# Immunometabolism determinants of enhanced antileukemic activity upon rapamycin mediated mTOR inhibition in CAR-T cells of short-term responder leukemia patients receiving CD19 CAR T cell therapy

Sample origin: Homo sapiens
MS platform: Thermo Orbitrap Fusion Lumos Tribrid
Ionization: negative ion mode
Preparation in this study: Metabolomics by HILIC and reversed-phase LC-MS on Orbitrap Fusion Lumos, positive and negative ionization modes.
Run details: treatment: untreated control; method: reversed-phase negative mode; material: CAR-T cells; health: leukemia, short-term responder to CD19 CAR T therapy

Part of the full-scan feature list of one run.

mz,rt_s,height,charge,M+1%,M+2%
136.8917,939,4.7e5,-,-,-
132.8678,939,4.2e5,-,-,-
271.1186,939,2.4e5,-,-,-
173.0819,939,2.3e5,-,-,-
573.0373,939,2.3e5,-,-,-
257.1031,939,2.0e5,-,-,-
215.0924,940,4.3e5,-,-,-
439.3794,940,4.1e5,-,-,-
157.0507,940,4.1e5,-,-,-
171.0663,940,2.7e5,-,-,-
521.0435,940,2.7e5,-,-,-
135.8948,940,2.4e5,-,-,-
528.9929,940,2.2e5,-,-,-
241.1082,940,2.2e5,-,-,-
559.0409,940,3.9e5,-,-,-
245.1030,940,3.9e5,-,-,-
143.0714,940,3.3e5,-,-,-
669.0174,940,3.0e5,-,-,-
395.0332,940,2.6e5,-,-,-
503.0343,940,2.6e5,-,-,-
747.0442,940,2.3e5,-,-,-
589.0121,940,2.1e5,-,-,-
591.0090,940,1.9e5,-,-,-
455.3746,941,4.3e5,-,-,-
118.9269,941,3.9e5,-,-,-
701.0230,941,3.0e5,-,-,-
201.0769,941,2.9e5,-,-,-
599.0147,941,2.7e5,-,-,-
506.9895,941,2.3e5,-,-,-
593.0056,941,2.0e5,-,-,-
437.3640,941,2.8e5,-,-,-
128.9285,941,2.7e5,-,-,-
183.9919,942,4.3e5,-,-,-
605.0262,942,2.3e5,-,-,-
132.9915,943,2.6e5,-,-,-
319.0388,943,2.3e5,-,-,-
261.0159,943,2.1e5,-,-,-
297.0170,943,2.1e5,-,-,-
285.2071,943,2.0e5,-,-,-
381.0355,943,1.9e5,-,-,-
697.0472,943,2.6e5,-,-,-
581.0445,944,2.3e5,-,-,-
615.0457,944,3.6e5,-,-,-
299.2593,944,3.3e5,-,-,-
540.9926,944,2.6e5,-,-,-
775.0388,944,2.5e5,-,-,-
697.0122,944,2.4e5,-,-,-
621.0383,944,2.2e5,-,-,-
287.0324,944,2.1e5,-,-,-
187.0976,944,2.1e5,-,-,-
545.0435,944,2.1e5,-,-,-
239.0597,945,6.9e5,-,-,-
221.0041,945,3.4e5,-,-,-
171.0074,945,2.6e5,-,-,-
223.0284,946,7.4e5,-,-,-
313.0787,946,3.3e5,-,-,-
165.0409,946,2.7e5,-,-,-
425.3642,947,4.9e5,-,-,-
509.4575,947,2.5e5,-,-,-
421.0299,948,2.5e5,-,-,-
609.0177,948,2.3e5,-,-,-
597.0559,948,2.2e5,-,-,-
551.0331,948,6.5e5,-,-,-
633.0361,948,4.5e5,-,-,-
669.0173,948,3.6e5,-,-,-
729.0185,948,3.5e5,-,-,-
575.0534,948,2.5e5,-,-,-
295.0191,948,2.4e5,-,-,-
503.0343,948,2.3e5,-,-,-
269.0217,948,2.1e5,-,-,-
330.9826,948,2.1e5,-,-,-
287.0322,949,2.3e5,-,-,-
159.0074,950,3.2e5,-,-,-
587.0361,950,2.1e5,-,-,-
725.0418,951,3.3e5,-,-,-
553.0317,951,2.3e5,-,-,-
665.0066,951,2.2e5,-,-,-
545.0434,951,2.2e5,-,-,-
374.0138,951,1.9e5,-,-,-
675.0461,952,2.3e5,-,-,-
575.0349,952,2.1e5,-,-,-
591.0486,952,2.0e5,-,-,-
593.0440,953,4.0e5,-,-,-
229.0094,953,3.0e5,-,-,-
185.0030,953,2.3e5,-,-,-
165.0409,953,2.2e5,-,-,-
525.0560,953,2.1e5,-,-,-
375.0262,954,2.8e5,-,-,-
593.0056,954,2.3e5,-,-,-
239.0597,954,2.1e5,-,-,-
579.5362,954,3.6e5,-,-,-
565.0486,955,4.6e5,-,-,-
765.0346,955,2.7e5,-,-,-
427.0403,956,2.0e5,-,-,-
245.0034,956,3.3e5,-,-,-
233.0042,956,2.7e5,-,-,-
460.9873,956,2.1e5,-,-,-
583.0395,957,4.9e5,-,-,-
451.3799,957,3.7e5,-,-,-
733.0298,957,2.5e5,-,-,-
